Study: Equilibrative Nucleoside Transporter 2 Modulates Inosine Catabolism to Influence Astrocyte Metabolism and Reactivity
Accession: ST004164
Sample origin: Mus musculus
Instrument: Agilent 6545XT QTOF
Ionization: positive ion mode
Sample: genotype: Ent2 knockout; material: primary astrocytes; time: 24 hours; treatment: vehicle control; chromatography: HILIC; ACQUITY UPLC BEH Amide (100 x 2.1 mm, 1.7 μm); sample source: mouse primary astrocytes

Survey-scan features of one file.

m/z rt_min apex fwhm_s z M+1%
127.074 14.80 2.8e2 5 - -
84.996 14.80 2.6e2 9 - -
125.071 14.81 3.5e2 55 - -
288.288 14.81 3.0e2 8 - -
110.071 14.81 4.4e2 40 - -
109.076 14.83 4.3e2 62 - -
169.085 14.83 3.5e2 7 - -
99.977 14.83 3.3e2 4 - -
152.070 14.84 3.4e2 22 - -
139.075 14.84 3.2e2 2 - -
388.802 14.85 3.2e2 5 - -
183.102 14.89 2.4e2 4 - -
146.926 14.91 2.8e2 2 - -
241.002 14.91 3.2e2 4 - -
99.978 14.92 3.9e2 10 - -
399.346 14.93 2.8e2 4 - -
124.076 14.95 3.3e2 2 - -
356.855 14.96 2.7e2 5 - -
117.110 14.97 2.5e2 3 - -
139.075 14.99 2.6e2 4 - -
78.956 15.00 3.1e2 11 - -
119.088 15.00 2.9e2 8 - -
82.065 15.00 2.8e2 3 - -
372.829 15.01 3.5e2 24 - -
234.917 15.01 3.1e2 13 - -
91.054 15.01 3.0e2 8 - -
79.054 15.01 2.5e2 4 - -
109.101 15.03 3.2e2 10 - -
183.101 15.03 2.7e2 4 - -
139.094 15.04 3.3e2 17 - -
393.284 15.05 2.9e2 3 - -
105.954 15.06 4.1e2 3 - -
99.044 15.06 5.8e2 58 - -
81.913 15.06 3.5e2 22 - -
153.091 15.06 2.5e2 4 - -
174.160 15.10 4.1e2 48 - -
99.972 15.11 3.5e2 14 - -
83.998 15.11 2.6e2 4 - -
126.021 15.12 4.2e2 32 - -
78.956 15.12 3.5e2 4 - -
421.328 15.13 2.9e2 5 - -
97.065 15.14 7.2e2 10 - -
234.917 15.15 3.5e2 4 - -
82.065 15.16 2.8e2 5 - -
112.095 15.19 3.5e2 12 - -
146.926 15.19 3.1e2 10 - -
139.075 15.20 2.6e2 5 - -
198.196 15.21 3.9e2 70 - -
234.917 15.21 2.9e2 6 - -
245.197 15.23 4.8e2 69 - -
124.076 15.23 4.7e2 6 - -
99.978 15.24 3.6e2 9 - -
142.035 15.26 4.9e2 74 - -
127.074 15.28 3.2e2 4 - -
99.974 15.29 3.8e2 6 - -
70.065 15.30 2.8e2 6 - -
124.086 15.31 4.6e2 32 - -
225.132 15.31 3.1e2 3 - -
78.956 15.31 3.1e2 4 - -
152.070 15.32 3.4e2 5 - -
91.054 15.35 3.5e2 5 - -
81.913 15.35 3.1e2 3 - -
149.023 15.36 4.1e2 30 - -
74.096 15.36 3.6e2 5 - -
393.285 15.36 2.7e2 7 - -
372.829 15.36 2.8e2 10 - -
153.138 15.37 2.9e2 8 - -
146.926 15.39 3.5e2 7 - -
124.076 15.40 4.6e2 14 - -
241.002 15.40 3.0e2 10 - -
123.055 15.42 2.6e2 6 - -
139.095 15.45 3.4e2 4 - -
139.075 15.45 2.9e2 3 - -
77.038 15.46 4.6e2 8 - -
109.076 15.48 3.8e2 10 - -
234.917 15.48 3.1e2 17 - -
104.071 15.49 2.9e2 4 - -
82.914 15.50 2.3e2 2 - -
241.002 15.51 3.3e2 10 - -
74.096 15.52 2.9e2 5 - -
372.829 15.53 3.0e2 22 - -
122.096 15.55 2.6e2 4 - -
153.138 15.55 3.6e2 6 - -
81.913 15.59 2.4e2 3 - -
99.977 15.60 3.9e2 25 - -
82.914 15.61 2.9e2 5 - -
126.021 15.64 3.4e2 9 - -
393.285 15.65 3.4e2 10 - -
93.070 15.65 3.2e2 15 - -
122.096 15.65 3.0e2 4 - -
101.060 15.66 4.7e2 24 - -
139.095 15.68 3.6e2 3 - -
91.054 15.68 3.2e2 3 - -
117.110 15.68 2.9e2 4 - -
162.898 15.69 3.8e2 7 - -
225.131 15.70 3.2e2 10 - -
78.956 15.71 2.9e2 4 - -
122.096 15.71 2.5e2 3 - -
169.085 15.73 3.6e2 19 - -
146.925 15.74 3.4e2 7 - -
97.065 15.75 7.3e2 36 - -
83.998 15.75 2.8e2 4 - -
288.288 15.78 3.1e2 12 - -
126.021 15.78 3.0e2 4 - -
82.914 15.79 2.7e2 3 - -
81.913 15.79 2.7e2 5 - -
421.327 15.80 2.6e2 6 - -
139.095 15.82 3.6e2 11 - -
117.110 15.83 2.9e2 8 - -
162.898 15.85 3.0e2 8 - -
97.065 15.87 6.3e2 3 - -
74.096 15.87 3.3e2 8 - -
126.021 15.88 2.8e2 6 - -
391.283 15.91 2.7e2 5 - -
